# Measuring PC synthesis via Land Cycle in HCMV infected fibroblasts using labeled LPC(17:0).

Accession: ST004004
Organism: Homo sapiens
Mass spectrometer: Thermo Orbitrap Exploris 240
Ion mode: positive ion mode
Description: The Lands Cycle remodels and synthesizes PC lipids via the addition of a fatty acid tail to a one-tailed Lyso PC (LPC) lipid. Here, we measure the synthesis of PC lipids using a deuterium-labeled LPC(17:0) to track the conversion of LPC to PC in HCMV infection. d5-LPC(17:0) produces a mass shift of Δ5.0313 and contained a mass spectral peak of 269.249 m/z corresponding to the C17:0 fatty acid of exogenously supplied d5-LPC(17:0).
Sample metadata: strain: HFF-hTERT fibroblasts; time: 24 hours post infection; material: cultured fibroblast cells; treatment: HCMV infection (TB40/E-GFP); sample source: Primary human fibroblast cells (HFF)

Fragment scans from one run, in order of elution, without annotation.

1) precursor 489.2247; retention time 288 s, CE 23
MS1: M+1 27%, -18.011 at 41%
80.0714 2
111.1474 2
212.8235 2
424.7542 2
433.2527 2
489.2253 100

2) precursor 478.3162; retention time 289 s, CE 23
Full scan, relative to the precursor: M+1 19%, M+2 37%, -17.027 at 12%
56.9728 88
228.9707 100
251.8873 62

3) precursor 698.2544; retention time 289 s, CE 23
90.0378 5
184.0734 100
214.8374 5
221.0842 5
228.9662 9
295.8396 4
332.2372 5
346.3584 4
381.1349 4
409.0591 4
491.5745 5
664.4545 26
670.9910 5

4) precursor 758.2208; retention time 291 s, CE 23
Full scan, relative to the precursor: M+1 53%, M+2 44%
149.0451 14
167.0559 9
221.0848 21
225.0432 9
239.0955 19
281.0506 48
299.0617 100
341.0184 14
355.0692 46
359.0287 37
415.0368 46
429.0887 67
503.1072 57
758.2208 9

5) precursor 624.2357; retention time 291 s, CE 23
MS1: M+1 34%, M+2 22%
184.0733 100
207.0287 6
219.8425 6
258.9803 7
541.2982 9

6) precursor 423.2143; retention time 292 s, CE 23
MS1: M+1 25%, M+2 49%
58.9495 3
67.0711 2
89.0602 3
91.0487 2
103.9018 2
134.0254 2
228.9685 7
264.9785 2
423.2140 100

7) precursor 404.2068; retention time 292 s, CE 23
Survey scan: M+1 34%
57.9058 54
74.9471 58
137.1706 43
202.0894 100
313.1577 53
392.2971 49

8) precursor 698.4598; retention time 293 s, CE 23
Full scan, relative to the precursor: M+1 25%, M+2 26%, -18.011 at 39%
88.9781 4
184.0733 100
228.9666 9
253.1251 4
303.0672 4
341.1242 5
515.3710 7
537.3435 6
550.3482 4
621.4306 5
639.3645 8
643.9420 5
649.4299 5
664.4543 37

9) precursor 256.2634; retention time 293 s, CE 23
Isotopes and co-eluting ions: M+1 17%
256.2632 100

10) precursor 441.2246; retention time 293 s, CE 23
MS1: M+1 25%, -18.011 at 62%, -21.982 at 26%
58.9608 1
61.0921 1
156.8070 1
223.8786 1
441.2243 100

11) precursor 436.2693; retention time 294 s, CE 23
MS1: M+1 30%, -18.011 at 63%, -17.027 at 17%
53.2155 36
62.3668 39
88.2582 40
98.5107 39
114.1691 40
156.7536 38
228.9647 100
291.5368 42
434.6636 41

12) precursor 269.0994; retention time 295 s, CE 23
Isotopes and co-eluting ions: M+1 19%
228.9591 1
228.9717 1
269.0992 100

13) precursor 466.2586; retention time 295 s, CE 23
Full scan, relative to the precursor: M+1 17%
79.0087 100
296.0772 98
427.4534 97

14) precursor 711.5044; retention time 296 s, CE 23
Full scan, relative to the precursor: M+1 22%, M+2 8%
175.0970 24
177.1122 100
184.0729 39
199.1259 32
221.1383 57
228.9646 24
243.1523 36
309.1893 21
313.3105 23
345.2903 21
353.2153 21
357.3356 36
581.1438 22
677.4520 23

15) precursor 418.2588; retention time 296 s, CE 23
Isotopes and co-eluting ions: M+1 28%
69.0295 45
120.9828 43
196.8891 43
228.9583 46
236.1012 43
244.1737 41
363.1718 100

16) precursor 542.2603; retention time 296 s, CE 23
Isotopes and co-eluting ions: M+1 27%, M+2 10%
69.0700 72
83.0855 55
89.0598 98
97.1013 92
111.1169 70
125.1325 66
133.0861 69
209.2268 67
228.9636 70
367.2306 43
371.2281 59
525.4003 42
530.2455 48
542.2599 100

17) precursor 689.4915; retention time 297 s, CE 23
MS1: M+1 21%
155.0991 24
177.1118 100
184.0732 69
199.1253 52
221.1387 81
243.1514 25
265.1647 28
309.1935 18
313.3103 22
357.3366 16
638.6514 16

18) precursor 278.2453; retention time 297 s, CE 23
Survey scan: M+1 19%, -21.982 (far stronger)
99.1115 10
278.2448 100

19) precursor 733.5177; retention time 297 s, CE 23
177.1125 15
184.0735 28
202.0779 100
221.1387 23
251.8747 16
265.1651 15
282.2173 15
313.8109 15
642.4664 13

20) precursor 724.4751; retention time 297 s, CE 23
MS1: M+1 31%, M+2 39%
184.0736 100
189.9780 6
194.0117 6
209.9022 6
210.7970 7
228.9722 6
349.1316 6
563.3571 11
637.3485 8
675.4569 12
690.4697 43

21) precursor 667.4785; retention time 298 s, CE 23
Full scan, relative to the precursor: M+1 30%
155.0991 19
177.1121 100
184.0734 66
199.1253 40
202.0893 22
221.1381 80
228.9653 19
243.1517 20
265.1654 29
313.3096 22
353.2179 16
357.3376 22
397.2433 15
658.9626 12

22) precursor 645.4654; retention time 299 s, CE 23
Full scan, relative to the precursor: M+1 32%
134.0894 13
175.0972 14
177.1122 100
199.1255 35
221.1380 70
228.9674 19
243.1521 20
243.9643 10
265.1652 19
309.1913 21
313.3103 34
353.2178 15
357.3353 14
397.2431 12

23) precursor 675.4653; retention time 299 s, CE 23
184.0734 100
185.0766 4

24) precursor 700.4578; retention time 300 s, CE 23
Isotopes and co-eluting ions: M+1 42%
81.9615 3
184.0732 51
205.1225 4
228.9591 5
237.9738 3
291.8379 3
293.1197 8
441.1730 16
458.1848 6
459.1819 100
585.3596 4
700.4520 30

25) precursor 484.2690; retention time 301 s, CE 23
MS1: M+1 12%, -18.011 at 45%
56.0155 14
75.0639 11
89.0598 14
104.1158 15
140.0588 11
155.8407 12
262.2831 12
330.0523 13
428.1656 12
484.2737 100

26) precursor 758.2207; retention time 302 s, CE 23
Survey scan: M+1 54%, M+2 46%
184.0736 12
221.0846 17
239.0952 15
281.0515 38
283.2634 16
295.1031 9
299.0612 82
341.0184 9
355.0700 50
359.0291 19
415.0351 26
429.0885 75
503.1071 100
758.2222 61

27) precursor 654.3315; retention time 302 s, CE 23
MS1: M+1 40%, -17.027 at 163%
86.8737 25
95.9892 24
112.0920 21
184.0733 100
219.9170 22
228.9686 36
358.9681 20
393.2387 24
475.4623 26
482.9911 25
622.4081 32

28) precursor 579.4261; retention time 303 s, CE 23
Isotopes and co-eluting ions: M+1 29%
126.9196 8
133.0858 100
155.0989 15
177.1121 74
180.0554 9
199.1252 21
202.0892 15
221.1381 51
228.9656 20
243.1520 27
309.1920 12
313.3111 16

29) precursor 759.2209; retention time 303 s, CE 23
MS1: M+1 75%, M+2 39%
184.0739 35
281.0520 43
282.0519 30
283.2639 32
299.0614 100
300.0629 40
355.0704 32
359.0289 39
360.0305 33
415.0368 49
416.0384 43
429.0897 44
430.0901 62
504.1081 66

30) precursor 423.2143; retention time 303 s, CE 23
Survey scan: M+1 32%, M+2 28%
55.0141 2
110.0962 2
155.8864 3
200.0215 3
202.0659 4
363.9695 2
391.0952 2
423.2141 100

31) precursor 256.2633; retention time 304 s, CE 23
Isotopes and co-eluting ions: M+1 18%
256.2630 100

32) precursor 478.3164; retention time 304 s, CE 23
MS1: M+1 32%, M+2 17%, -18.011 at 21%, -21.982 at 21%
76.8780 80
88.9783 88
221.0428 67
221.1716 67
313.3141 84
471.1328 100

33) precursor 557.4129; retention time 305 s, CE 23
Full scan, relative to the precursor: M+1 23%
133.0859 100
155.0992 15
169.8850 16
177.1123 69
199.1250 23
221.1387 26
228.9613 20
381.3406 15
493.5423 15

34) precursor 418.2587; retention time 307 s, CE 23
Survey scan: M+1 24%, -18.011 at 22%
95.9124 62
129.0563 67
228.9632 100
308.9245 67

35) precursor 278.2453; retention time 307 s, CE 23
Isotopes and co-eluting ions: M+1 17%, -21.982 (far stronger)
100.0469 6
198.8602 7
239.0221 5
278.2452 100

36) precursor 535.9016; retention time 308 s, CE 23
133.0860 100
177.1122 65
369.2985 68

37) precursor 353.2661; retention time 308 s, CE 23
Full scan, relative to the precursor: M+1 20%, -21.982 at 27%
353.2659 100

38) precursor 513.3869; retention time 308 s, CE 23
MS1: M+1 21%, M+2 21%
126.9198 92
136.4941 89
211.5157 100
245.6875 97
283.6004 100

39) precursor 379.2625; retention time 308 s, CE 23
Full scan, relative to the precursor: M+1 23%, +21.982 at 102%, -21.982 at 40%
83.9738 3
95.8661 2
103.9650 2
110.9730 2
144.0554 2
157.1161 2
219.9357 2
284.0887 2
351.9630 2
379.2617 100

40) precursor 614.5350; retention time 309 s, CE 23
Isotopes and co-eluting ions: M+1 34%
76.9677 46
102.1281 58
133.0858 77
184.0732 100
228.9664 57
281.9504 52
376.3790 49
415.2528 86

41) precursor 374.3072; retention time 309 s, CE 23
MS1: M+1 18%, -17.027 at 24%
75.0591 59
95.9829 55
141.9750 60
162.9472 53
202.9671 59
216.7470 62
228.7704 52
228.9643 100
282.1774 57
349.2055 53

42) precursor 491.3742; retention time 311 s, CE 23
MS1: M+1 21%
68.9777 80
88.9780 99
93.8895 92
95.0863 99
174.1716 83
179.8413 80
272.1635 100
341.0159 87

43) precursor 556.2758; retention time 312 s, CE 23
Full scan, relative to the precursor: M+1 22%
68.8875 62
71.0856 100
83.0856 99
97.1013 95
125.1326 50
133.0862 75
140.8533 61
158.0029 59
223.2416 62
556.2770 88

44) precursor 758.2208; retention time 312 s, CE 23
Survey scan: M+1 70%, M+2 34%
167.0556 10
184.0735 16
221.0843 14
225.0436 14
228.9607 9
239.0948 21
281.0508 41
299.0612 100
341.0181 15
355.0693 49
359.0276 31
415.0365 46
429.0882 66
503.1068 48

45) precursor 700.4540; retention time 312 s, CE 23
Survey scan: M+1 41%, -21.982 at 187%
184.0734 100
228.9711 3
517.3873 6
641.3773 8
700.4529 48

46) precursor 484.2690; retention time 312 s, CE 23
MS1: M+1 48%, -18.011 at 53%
69.0572 8
228.9705 18
261.9064 10
428.2856 16
464.5174 9
484.2750 100

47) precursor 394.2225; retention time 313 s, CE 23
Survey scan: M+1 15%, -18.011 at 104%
116.9076 82
126.0272 78
162.1301 81
206.7712 84
217.1842 83
228.9596 100
228.9720 98
270.1463 80

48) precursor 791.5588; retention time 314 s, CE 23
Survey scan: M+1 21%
155.0993 24
177.1125 100
221.1381 68
223.2751 20
302.3597 22
341.3413 23
606.5564 29
791.5613 44

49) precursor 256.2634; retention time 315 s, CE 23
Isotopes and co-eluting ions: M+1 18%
256.2631 100

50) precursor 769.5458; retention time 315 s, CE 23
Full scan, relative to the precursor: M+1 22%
161.1175 20
175.0963 20
177.1119 100
199.1255 44
221.1387 67
243.1527 15
265.1645 19
309.1913 23
341.3407 33
355.7923 14
385.3683 20
397.2454 15
441.2706 15
740.4606 18

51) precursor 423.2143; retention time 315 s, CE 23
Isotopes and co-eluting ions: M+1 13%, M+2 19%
53.9052 2
89.0595 3
114.9556 2
141.9384 2
160.9096 2
166.9109 2
168.9000 2
171.0625 3
181.0076 2
228.9646 4
269.3273 2
423.2135 100

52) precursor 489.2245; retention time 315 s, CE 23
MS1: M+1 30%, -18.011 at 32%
88.9782 2
119.9629 2
202.0893 4
228.9669 3
300.8258 2
362.9125 2
433.2512 3
445.2955 2
489.2253 100

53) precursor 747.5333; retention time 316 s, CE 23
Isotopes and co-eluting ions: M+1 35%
175.0962 12
177.1120 100
184.0740 11
199.1250 36
202.0892 12
221.1387 68
243.1525 14
265.1646 14
309.1906 20
341.3420 30
353.2169 18
385.3685 26
397.2416 10
441.2662 9

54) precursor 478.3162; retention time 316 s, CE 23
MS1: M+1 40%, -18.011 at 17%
113.1372 85
204.9972 95
281.0155 93
297.7087 100
444.2468 95

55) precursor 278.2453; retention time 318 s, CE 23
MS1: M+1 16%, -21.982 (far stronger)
59.9175 6
80.8980 7
93.9113 7
97.1288 7
228.9659 17
238.7518 7
278.2454 100

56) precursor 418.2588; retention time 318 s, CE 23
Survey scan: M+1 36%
144.0810 46
202.0894 100
258.7342 46
351.2862 49
353.0644 48
359.1819 50

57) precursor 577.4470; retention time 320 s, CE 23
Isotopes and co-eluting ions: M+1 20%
137.9837 34
141.0470 32
171.8022 41
173.8588 36
221.0842 74
239.0948 70
355.0701 100
435.8973 38
544.6315 37

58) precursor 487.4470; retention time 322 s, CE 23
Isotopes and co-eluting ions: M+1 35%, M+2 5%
85.8873 39
130.8621 36
139.0610 31
139.8869 31
149.9302 36
281.0610 37
445.2682 100

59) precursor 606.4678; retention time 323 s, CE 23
133.0858 100
155.0992 13
177.1122 75
184.0734 56
199.1258 23
202.0891 12
221.1387 36
243.1515 9
265.1649 10
278.1256 6
309.1914 11
464.8786 6
584.8841 7
606.4689 10

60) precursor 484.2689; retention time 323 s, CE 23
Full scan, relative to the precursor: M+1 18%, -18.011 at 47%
82.9372 10
89.0598 11
99.0891 10
132.8468 11
133.0862 12
180.0130 12
206.0789 12
484.2747 100

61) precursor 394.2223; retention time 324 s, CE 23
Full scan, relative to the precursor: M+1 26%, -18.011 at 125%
101.9542 73
228.9653 100
283.9977 89

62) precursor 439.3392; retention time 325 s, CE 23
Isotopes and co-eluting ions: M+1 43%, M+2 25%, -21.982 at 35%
94.0070 1
228.9646 3
353.2492 2
391.7516 2
439.3405 100

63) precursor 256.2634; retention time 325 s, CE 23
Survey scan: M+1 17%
256.2631 100

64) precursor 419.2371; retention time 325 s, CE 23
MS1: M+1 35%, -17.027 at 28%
50.9803 31
101.9521 32
112.1031 30
212.9484 29
213.8858 30
228.9700 50
250.2756 28
363.1725 100

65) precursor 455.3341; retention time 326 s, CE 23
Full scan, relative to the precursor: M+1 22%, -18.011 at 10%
58.9998 1
100.1173 1
228.9657 1
326.9064 1
339.6751 1
390.9987 1
455.3341 100

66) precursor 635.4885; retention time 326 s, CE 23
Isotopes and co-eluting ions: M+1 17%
89.0597 79
133.0857 77
173.1536 43
184.0731 100
190.0865 50
294.1317 41
294.1873 39
329.2888 42
409.5025 41
412.6898 39
521.2175 39
532.6516 41
592.7051 37
609.6904 39

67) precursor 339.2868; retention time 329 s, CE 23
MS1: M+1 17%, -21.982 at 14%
339.1537 1
339.2869 100

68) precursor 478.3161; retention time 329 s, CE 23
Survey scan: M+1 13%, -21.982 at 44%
104.0501 14
117.1036 13
153.8984 14
202.0781 100
228.9633 21
268.7149 16
289.7517 13
435.6659 16

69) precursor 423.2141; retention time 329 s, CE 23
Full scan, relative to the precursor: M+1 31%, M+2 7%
58.8906 2
88.9779 2
97.0532 2
205.9730 2
228.9669 4
254.8142 2
423.2131 100

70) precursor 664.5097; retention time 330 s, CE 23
173.1535 19
175.1327 6
184.0733 100
231.1955 6
241.0605 4
260.9371 4
294.7245 4
445.7011 4
608.3922 8
664.5146 7

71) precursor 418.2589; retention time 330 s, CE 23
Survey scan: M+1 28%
88.9777 44
94.9923 52
273.2206 53
274.2247 100

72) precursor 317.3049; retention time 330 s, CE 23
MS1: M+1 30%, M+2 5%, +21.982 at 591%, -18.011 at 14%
161.0033 66
285.2988 100

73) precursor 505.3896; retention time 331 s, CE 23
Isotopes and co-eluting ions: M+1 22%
109.0417 34
228.9709 100
377.4475 33
449.7726 35
491.4196 44

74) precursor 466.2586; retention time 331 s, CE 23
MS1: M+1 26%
78.6990 73
81.5951 78
83.7619 100
84.3642 63
121.4346 86

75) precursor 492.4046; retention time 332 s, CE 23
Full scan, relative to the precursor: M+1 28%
116.0153 80
135.0807 77
209.1172 100
228.2144 89
413.0006 73
492.4119 85

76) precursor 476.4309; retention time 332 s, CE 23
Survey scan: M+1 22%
63.9148 88
64.0587 82
252.7652 100
324.7880 92
352.0948 88
363.2146 87
397.4186 87
472.7090 91

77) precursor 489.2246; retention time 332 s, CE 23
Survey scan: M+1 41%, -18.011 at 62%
54.9263 2
57.9023 2
80.9480 3
100.8569 2
123.1391 2
137.9860 2
147.8389 2
193.9512 2
228.9673 4
270.9457 2
377.1884 2
400.9855 2
433.2521 3
489.2255 100

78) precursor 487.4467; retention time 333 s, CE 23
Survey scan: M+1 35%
84.9948 62
88.9781 100
116.0629 70
126.9767 83
180.0597 70
222.8490 65
469.1830 96

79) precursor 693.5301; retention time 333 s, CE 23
173.1534 48
175.1331 15
184.0732 100
185.0770 15
202.0892 13
231.1961 16
233.1748 18
291.2162 10
303.7632 7
453.8838 7
625.4269 19

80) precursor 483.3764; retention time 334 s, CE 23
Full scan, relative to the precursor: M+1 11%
101.0095 17
120.9575 14
202.0894 30
228.9701 34
380.2087 14
404.8111 17
415.1912 32
427.2834 100
438.9122 14
476.1584 14
480.5408 15

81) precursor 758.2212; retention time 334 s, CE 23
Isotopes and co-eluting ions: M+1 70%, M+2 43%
149.0449 17
167.0555 12
184.0732 52
221.0837 30
225.0429 15
239.0949 25
281.0508 48
299.0615 100
341.0193 19
355.0694 60
359.0286 46
415.0367 43
429.0883 69
503.1070 80

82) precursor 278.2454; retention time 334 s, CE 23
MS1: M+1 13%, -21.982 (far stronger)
58.0111 11
94.9515 11
107.9937 12
278.2452 100

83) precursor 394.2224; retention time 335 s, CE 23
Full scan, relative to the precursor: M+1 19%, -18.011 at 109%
50.4838 100
54.5196 79
59.0936 84
95.2029 89
115.7205 82
128.5443 85
157.3013 87
279.2162 99

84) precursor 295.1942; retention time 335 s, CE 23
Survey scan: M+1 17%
139.9453 2
143.0273 2
228.9660 4
243.0824 2
248.0789 2
295.1940 100

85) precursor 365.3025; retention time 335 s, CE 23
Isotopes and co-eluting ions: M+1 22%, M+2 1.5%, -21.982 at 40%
365.3022 100

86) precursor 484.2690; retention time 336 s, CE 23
61.0347 6
202.0893 11
212.2553 7
371.4425 8
428.2881 8
467.3582 11
484.2748 100

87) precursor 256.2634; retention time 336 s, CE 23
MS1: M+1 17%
256.2632 100

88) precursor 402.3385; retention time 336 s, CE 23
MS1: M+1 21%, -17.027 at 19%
64.0600 55
92.8979 64
202.0893 100
228.9620 58
384.0154 58

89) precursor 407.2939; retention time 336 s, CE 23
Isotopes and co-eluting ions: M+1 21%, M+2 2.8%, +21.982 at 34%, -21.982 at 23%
202.0658 1
407.2937 100

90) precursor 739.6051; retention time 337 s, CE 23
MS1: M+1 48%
184.0735 100
245.8406 37
381.2978 48
385.1797 32
399.2947 57
429.2725 41
495.5422 35
665.5527 64

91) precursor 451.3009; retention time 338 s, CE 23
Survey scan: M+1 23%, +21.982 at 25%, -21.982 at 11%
228.9687 1
308.9422 1
367.0619 1
406.4732 1
407.2928 1
451.3012 100
